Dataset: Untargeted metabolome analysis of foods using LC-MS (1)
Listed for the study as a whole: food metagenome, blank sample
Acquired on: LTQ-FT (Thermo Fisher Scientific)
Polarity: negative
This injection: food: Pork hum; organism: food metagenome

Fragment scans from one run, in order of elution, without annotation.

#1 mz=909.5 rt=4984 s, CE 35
281.2 9
329.3 100
465.4 40
579.5 9
597.5 15
627.4 23
729.8 14
747.6 9
849.5 10
850.6 32

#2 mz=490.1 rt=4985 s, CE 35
452.2 2
454.2 100
455.3 1
471.4 1

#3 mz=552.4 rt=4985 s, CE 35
221.9 1
456.2 3
477.7 1
492.4 100
516.1 1

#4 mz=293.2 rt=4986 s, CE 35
171.1 14
183.0 3
185.2 4
195.2 4
211.1 4
231.3 3
235.2 15
249.3 5
265.3 3
275.3 100

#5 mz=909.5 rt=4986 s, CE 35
329.4 100
465.3 41
579.6 7
597.4 19
627.4 16
729.5 15
747.7 8
849.5 9
850.4 29
873.7 7

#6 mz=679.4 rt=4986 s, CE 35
235.0 4
281.4 3
287.1 7
305.1 5
397.2 100
415.2 35
631.3 3
634.3 3
660.5 6
661.6 3

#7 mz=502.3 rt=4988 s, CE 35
214.1 1
305.3 100

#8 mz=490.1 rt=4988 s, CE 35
452.3 3
454.2 100
455.1 2

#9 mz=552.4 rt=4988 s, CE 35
221.8 2
456.1 2
492.5 100
516.3 2

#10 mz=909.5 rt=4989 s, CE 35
281.5 13
329.3 100
417.6 17
465.3 31
593.2 12
627.4 51
726.5 13
747.4 23
849.5 30
850.6 54

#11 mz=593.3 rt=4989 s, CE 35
222.9 7
241.0 45
277.3 100
278.2 18
315.1 37
316.3 3
333.2 2
413.3 52
414.2 10
576.3 3

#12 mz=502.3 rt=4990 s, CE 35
214.1 1
305.3 100
466.3 2

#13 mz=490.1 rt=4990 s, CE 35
452.3 1
454.2 100

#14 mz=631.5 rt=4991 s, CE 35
284.5 44
315.4 69
337.2 87
571.5 31
585.5 33
587.1 24
588.5 55
590.1 33
594.9 35
613.5 100

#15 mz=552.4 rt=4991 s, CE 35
222.0 1
456.3 1
492.5 100
516.0 2

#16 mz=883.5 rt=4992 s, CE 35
255.3 7
329.3 100
330.3 15
391.4 9
465.3 37
553.3 11
571.4 13
627.3 34
628.4 10
721.5 10

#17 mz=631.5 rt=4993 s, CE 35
222.1 9
226.4 7
274.0 8
284.3 14
315.4 100
335.5 10
337.2 45
587.2 21
595.3 21
613.6 15

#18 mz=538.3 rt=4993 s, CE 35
446.1 1
478.4 100
500.1 5
502.2 10

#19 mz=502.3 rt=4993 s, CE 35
305.3 100
456.3 1
466.1 4

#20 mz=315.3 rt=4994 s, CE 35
171.1 4
172.1 7
173.1 3
280.3 9
281.4 12
296.3 7
297.4 21
298.3 71
299.3 100
312.3 3

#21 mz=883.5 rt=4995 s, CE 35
255.4 8
329.3 100
330.4 19
465.3 39
466.3 8
553.3 19
571.4 19
627.4 41
628.4 8
721.6 15

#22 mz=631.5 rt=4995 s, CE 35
276.1 14
284.6 32
305.6 19
315.4 100
337.7 28
338.4 16
407.5 15
459.6 33
603.2 16
613.2 24

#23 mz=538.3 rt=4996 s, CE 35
446.4 1
478.3 100
500.1 2
502.1 9

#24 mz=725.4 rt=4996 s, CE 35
397.2 8
409.3 4
465.5 2
563.3 3
571.5 4
595.6 3
666.4 2
679.2 100
692.7 4
706.4 3

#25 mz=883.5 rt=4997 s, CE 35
329.3 100
330.4 20
391.3 10
465.3 44
466.5 11
553.4 14
571.5 15
627.4 29
628.4 7
721.5 17

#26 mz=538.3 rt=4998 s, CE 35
478.4 100
500.1 2
502.1 7

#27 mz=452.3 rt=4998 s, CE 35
214.0 2
255.3 100
416.2 1

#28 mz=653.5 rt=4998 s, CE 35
297.4 7
305.2 13
307.4 3
313.3 2
315.3 95
335.3 14
337.3 100
593.3 3
617.1 2
635.2 2

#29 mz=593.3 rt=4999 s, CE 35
223.0 4
241.1 48
277.3 100
278.3 24
315.1 53
316.1 4
413.2 69
414.4 7
431.3 3
576.1 2

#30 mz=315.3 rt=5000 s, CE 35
127.0 1
141.1 2
155.1 4
171.2 7
201.1 2
279.4 12
293.4 2
295.3 8
297.3 100
298.3 2

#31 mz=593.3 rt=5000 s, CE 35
223.0 2
241.0 36
277.2 100
315.1 50
333.0 2
413.3 41
431.2 1
547.2 2

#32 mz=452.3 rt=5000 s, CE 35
214.1 1
255.3 100

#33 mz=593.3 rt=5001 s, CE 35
223.1 3
241.0 47
241.9 4
277.3 100
278.2 20
315.1 48
316.2 5
333.3 3
413.3 53
414.4 9

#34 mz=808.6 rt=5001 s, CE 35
253.3 20
297.2 3
313.4 3
315.4 92
478.3 100
492.1 3
740.4 6
749.7 4
764.2 5
772.5 6

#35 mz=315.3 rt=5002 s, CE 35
127.0 1
141.2 2
155.1 3
171.1 9
269.4 1
279.3 10
293.2 2
295.3 7
297.3 100
298.4 2

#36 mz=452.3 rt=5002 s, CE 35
214.1 2
255.2 100

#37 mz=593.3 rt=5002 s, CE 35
223.1 4
241.1 36
275.2 1
277.3 100
315.1 40
413.3 53
431.3 3
575.6 2

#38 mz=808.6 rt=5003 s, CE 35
253.3 9
315.3 78
478.4 100
600.8 2
650.7 2
728.8 4
749.4 8
762.6 3
772.9 2
789.6 2

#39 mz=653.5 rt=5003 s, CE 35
273.4 2
297.3 3
305.4 7
307.3 3
313.5 2
315.3 70
335.4 10
337.3 100
593.5 4
635.6 3

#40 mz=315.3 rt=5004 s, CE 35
141.1 2
155.1 2
169.2 1
171.1 8
277.4 1
279.4 13
293.3 2
295.3 9
297.3 100
298.3 2

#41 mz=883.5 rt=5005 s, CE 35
255.3 11
329.3 100
391.2 10
465.3 35
553.4 19
571.5 21
627.3 40
703.5 4
721.5 16
832.7 6

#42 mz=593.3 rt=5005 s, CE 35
223.1 5
233.4 1
241.0 41
275.1 1
277.3 100
315.2 31
333.2 2
413.3 46
431.2 2
546.9 1

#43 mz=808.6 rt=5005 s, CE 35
253.2 27
279.2 4
297.4 3
315.3 91
329.4 3
453.4 2
478.4 100
491.5 3
638.3 3
749.5 10

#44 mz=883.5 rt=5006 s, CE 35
255.1 5
329.4 100
391.2 11
465.3 47
553.5 24
571.4 17
626.8 6
627.4 48
721.5 22
832.4 11

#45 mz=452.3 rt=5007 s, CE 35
214.2 2
255.3 100
256.3 17

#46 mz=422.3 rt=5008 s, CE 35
140.0 8
153.0 2
196.0 100
225.3 17
353.1 2
358.5 1
361.4 64
377.3 1
378.4 2
379.3 3

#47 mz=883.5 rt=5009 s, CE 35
255.2 7
329.3 100
391.3 10
465.2 39
553.4 16
571.4 16
627.4 39
645.5 5
721.5 9
832.7 5

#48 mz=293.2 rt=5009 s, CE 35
179.2 10
195.1 38
205.2 16
223.2 10
224.1 12
231.2 8
235.2 8
249.3 12
265.3 8
275.3 100

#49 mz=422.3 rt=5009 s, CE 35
140.0 9
196.0 100
225.2 19
352.5 2
361.2 77
379.3 3
386.1 2
403.5 2
404.5 1

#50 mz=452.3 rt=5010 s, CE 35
214.1 2
255.3 100
256.3 15

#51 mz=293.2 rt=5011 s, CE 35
179.2 11
195.1 43
196.1 10
205.1 15
223.2 7
224.2 11
231.3 7
249.3 14
265.3 10
275.2 100

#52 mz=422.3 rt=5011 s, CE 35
140.0 11
153.0 2
196.0 100
204.3 1
225.3 25
353.2 2
361.2 82
379.3 3
386.3 1
403.9 1

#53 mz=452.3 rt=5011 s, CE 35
214.1 2
255.3 100
256.3 18

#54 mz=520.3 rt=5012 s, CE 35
153.0 6
295.4 1
433.3 100
446.3 2
448.3 1
452.3 11
482.2 8
484.1 16
501.4 4

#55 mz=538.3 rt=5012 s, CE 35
478.4 100
479.3 68
501.2 1
503.3 1

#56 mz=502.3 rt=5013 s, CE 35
214.1 1
305.3 100
466.2 1

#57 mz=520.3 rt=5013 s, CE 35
153.0 10
295.3 2
433.3 100
446.2 5
448.2 2
452.4 17
482.2 6
484.2 15
501.4 3
502.4 1

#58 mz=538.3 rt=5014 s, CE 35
478.4 100
479.4 84
501.2 1
503.2 4

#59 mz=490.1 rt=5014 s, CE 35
279.2 4
422.4 5
452.2 2
454.2 100
455.2 1

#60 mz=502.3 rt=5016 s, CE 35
214.1 1
305.3 100

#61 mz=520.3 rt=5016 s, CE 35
152.9 7
295.4 1
422.5 1
433.3 100
446.3 2
448.3 2
452.2 10
482.1 6
484.1 18
501.4 3

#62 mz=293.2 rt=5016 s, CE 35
113.1 9
179.1 23
195.1 48
196.1 22
205.1 27
224.1 16
249.3 17
265.3 12
275.2 100
276.3 41

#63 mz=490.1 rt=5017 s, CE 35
279.4 6
422.5 3
452.3 2
454.2 100
471.4 1

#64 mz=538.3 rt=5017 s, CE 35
478.4 100
479.4 80
501.1 1
503.2 2

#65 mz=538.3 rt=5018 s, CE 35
478.4 100
502.1 2

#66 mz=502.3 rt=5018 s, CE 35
214.2 1
305.3 100

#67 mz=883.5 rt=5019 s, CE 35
329.3 100
330.4 15
391.2 7
465.3 39
466.5 7
553.4 21
571.5 11
627.5 28
628.4 11
721.4 13

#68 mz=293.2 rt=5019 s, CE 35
179.1 21
195.1 52
196.1 24
205.2 28
223.2 10
224.1 14
249.3 20
265.3 13
275.2 100
276.3 42

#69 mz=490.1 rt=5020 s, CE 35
279.3 5
422.3 6
452.3 2
454.2 100

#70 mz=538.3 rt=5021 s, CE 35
478.4 100
502.1 2

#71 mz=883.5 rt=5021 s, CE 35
255.3 6
329.3 100
330.4 26
391.3 10
465.3 34
553.4 20
571.3 17
627.4 30
721.5 11
825.6 7

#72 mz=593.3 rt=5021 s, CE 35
223.1 3
241.0 45
241.9 3
277.2 100
278.3 21
315.1 52
316.1 3
333.2 1
413.2 59
414.3 11

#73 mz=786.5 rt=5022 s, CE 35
253.2 14
293.3 17
441.3 3
454.4 11
455.5 12
456.3 41
478.4 100
726.4 4
748.5 4
750.6 5

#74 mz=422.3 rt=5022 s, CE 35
140.0 8
152.9 1
196.0 100
196.9 6
225.2 15
226.3 3
361.3 65
362.3 16
377.3 4
379.4 3

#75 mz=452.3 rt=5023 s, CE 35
214.2 1
255.3 100

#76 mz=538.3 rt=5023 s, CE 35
478.4 100
502.1 2

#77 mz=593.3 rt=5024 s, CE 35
223.0 4
241.0 43
242.1 3
277.3 100
278.2 18
315.1 50
316.1 4
333.2 3
413.2 52
414.3 13

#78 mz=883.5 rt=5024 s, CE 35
329.3 100
330.3 17
391.3 7
465.3 34
553.4 15
571.4 16
627.3 36
628.3 10
721.5 12
804.5 10

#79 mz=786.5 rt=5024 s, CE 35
253.3 19
293.3 26
295.5 6
311.4 5
454.3 11
455.3 14
456.3 51
478.3 100
727.5 4
751.0 3

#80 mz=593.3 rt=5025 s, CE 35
223.1 4
233.2 2
241.0 35
277.4 100
315.2 41
413.3 49
547.2 1

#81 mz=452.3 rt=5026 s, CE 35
214.1 2
255.3 100

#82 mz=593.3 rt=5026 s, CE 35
223.1 4
241.0 48
242.1 3
277.2 100
278.3 20
315.1 50
316.1 2
413.2 63
414.4 12
431.5 2

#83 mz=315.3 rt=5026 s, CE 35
141.1 4
155.2 3
171.0 9
201.1 2
269.2 2
277.3 3
279.3 13
295.2 9
297.3 100
298.3 3

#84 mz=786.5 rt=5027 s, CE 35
253.2 20
293.2 29
454.2 17
455.3 17
456.3 62
478.3 100
726.9 9
727.6 6
749.8 8
750.6 10

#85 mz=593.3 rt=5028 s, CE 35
223.1 3
241.1 44
275.4 1
277.2 100
278.2 1
315.1 50
333.1 1
413.3 52
431.2 1
480.6 1

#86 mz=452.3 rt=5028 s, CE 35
214.1 2
255.2 100

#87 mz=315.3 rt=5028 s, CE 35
141.0 2
155.1 2
171.1 6
253.3 2
277.3 2
279.3 11
293.3 3
295.3 9
297.3 100
298.3 2

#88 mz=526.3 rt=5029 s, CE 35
214.1 2
231.4 3
285.3 24
329.4 100
438.4 2
465.3 2
466.5 24
488.1 2
490.0 2
492.5 2

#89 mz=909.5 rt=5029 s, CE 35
281.4 33
329.3 100
465.3 44
579.3 12
593.4 11
597.3 16
627.5 33
729.5 15
849.6 11
850.4 46

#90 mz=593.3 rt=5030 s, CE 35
223.1 3
241.1 46
255.2 1
277.3 100
315.2 46
333.2 3
413.2 53
431.4 2
501.5 1
556.4 1

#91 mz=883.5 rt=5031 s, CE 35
255.3 8
329.3 100
391.3 12
465.4 28
553.3 12
571.5 20
627.3 45
721.5 17
832.5 12
833.6 7

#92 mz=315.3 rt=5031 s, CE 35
141.1 2
153.0 2
155.1 3
171.0 7
251.3 2
269.3 2
279.3 13
293.3 3
295.4 9
297.3 100

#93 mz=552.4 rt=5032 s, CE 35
221.9 3
456.3 4
492.5 100
506.3 2
514.4 1
516.2 3

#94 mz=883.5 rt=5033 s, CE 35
255.2 15
329.3 100
391.3 13
465.4 34
553.4 15
571.4 11
627.3 33
721.6 16
832.6 15
833.5 6

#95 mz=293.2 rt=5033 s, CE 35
171.1 8
179.1 10
195.1 39
196.1 6
205.2 13
223.2 7
224.1 9
231.2 8
249.2 8
275.3 100

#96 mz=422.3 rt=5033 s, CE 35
140.0 7
153.0 2
196.1 100
225.2 29
361.4 81
378.7 2
386.2 2
403.5 1
404.3 2

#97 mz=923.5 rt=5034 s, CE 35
329.4 54
447.1 5
465.4 100
593.4 7
627.5 51
645.5 16
761.4 14
843.5 6
858.6 5
862.5 5

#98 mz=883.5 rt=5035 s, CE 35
255.4 12
328.8 16
329.4 100
391.4 9
465.3 31
553.3 20
571.4 23
627.3 44
721.6 17
832.6 17

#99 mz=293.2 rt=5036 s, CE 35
171.1 9
179.0 9
195.1 27
196.1 5
205.2 11
223.2 6
224.1 5
231.2 8
249.2 7
275.2 100

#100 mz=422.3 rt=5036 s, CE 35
139.9 11
153.0 2
196.1 93
223.2 2
225.3 32
361.3 100
379.4 6
386.3 3
403.1 2
404.3 5
